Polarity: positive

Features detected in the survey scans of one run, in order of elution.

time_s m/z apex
10 186.959 3.9e1
10 145.934 4.5e1
10 117.935 3.7e1
11 143.958 3.2e1
14 117.937 3.2e1
19 143.961 3.9e1
21 130.009 3.0e1
26 186.955 3.4e1
27 143.960 3.9e1
32 145.935 3.4e1
33 130.967 5.8e1
38 145.931 3.5e1
38 117.935 3.5e1
39 186.956 3.3e1
40 129.137 3.9e1
40 112.113 5.4e1
43 638.880 1.1e2
43 149.954 7.8e1
43 383.926 6.1e1
43 239.969 5.1e1
43 255.942 3.8e1
43 673.830 3.3e1
43 225.989 1.6e2
43 224.991 1.5e2
43 125.987 1.4e2
43 640.881 1.2e2
43 151.036 1.2e2
43 312.916 1.2e2
43 201.975 1.0e2
43 214.916 1.0e2
43 184.960 9.7e1
43 639.876 9.5e1
43 641.880 8.9e1
43 263.933 8.9e1
43 202.970 8.7e1
43 183.964 8.4e1
43 410.919 7.7e1
43 656.854 7.3e1
43 654.858 7.2e1
43 398.903 6.6e1
